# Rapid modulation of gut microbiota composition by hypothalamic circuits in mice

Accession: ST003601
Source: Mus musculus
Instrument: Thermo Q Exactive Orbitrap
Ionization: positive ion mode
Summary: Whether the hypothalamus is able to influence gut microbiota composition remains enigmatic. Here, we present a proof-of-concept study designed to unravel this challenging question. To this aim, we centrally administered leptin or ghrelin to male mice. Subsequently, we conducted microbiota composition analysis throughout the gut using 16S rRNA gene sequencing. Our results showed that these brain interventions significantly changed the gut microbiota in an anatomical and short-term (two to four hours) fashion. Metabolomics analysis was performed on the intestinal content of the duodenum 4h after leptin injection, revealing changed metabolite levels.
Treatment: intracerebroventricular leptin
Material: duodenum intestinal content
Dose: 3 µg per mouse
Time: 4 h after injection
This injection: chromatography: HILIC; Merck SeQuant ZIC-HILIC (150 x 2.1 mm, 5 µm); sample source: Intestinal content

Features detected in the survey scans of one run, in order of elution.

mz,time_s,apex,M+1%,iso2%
146.0811,744,8.4e5,-,-
224.1127,744,6.5e5,-,-
319.1609,744,4.3e5,-,-
173.0921,744,2.8e5,-,-
341.1428,744,1.6e5,-,-
437.1335,744,1.5e5,-,-
179.1036,744,1.0e5,-,-
97.0760,744,8.0e4,-,-
185.0921,744,4.1e4,-,-
137.0458,747,1.3e6,-,-
605.3656,747,6.2e5,33,-
247.1650,747,2.5e5,-,-
430.3022,747,1.9e5,-,-
107.9669,747,1.7e5,-,-
425.2506,747,1.6e5,-,-
226.1185,747,1.5e5,-,-
229.1182,747,1.2e5,-,-
212.1042,747,1.0e5,-,-
89.1154,747,9.3e4,-,-
75.0572,747,7.2e4,-,-
136.0968,747,6.6e4,-,-
205.1182,747,6.6e4,-,-
204.1231,747,6.4e4,-,-
444.3172,747,6.3e4,-,-
320.1448,747,5.0e4,-,-
148.9935,747,5.0e4,-,-
141.9584,747,4.7e4,-,-
276.1578,750,3.6e5,-,-
230.1134,750,2.2e5,-,-
306.1294,750,1.9e5,-,-
569.3262,750,1.4e5,-,-
435.2711,750,1.4e5,-,-
150.0762,750,1.4e5,-,-
500.3561,750,8.4e4,-,-
301.1504,750,7.3e4,-,-
300.2014,750,6.4e4,-,-
137.0710,750,6.2e4,-,-
504.3174,750,5.4e4,-,-
782.5676,750,4.8e4,-,-
472.3488,750,4.7e4,-,-
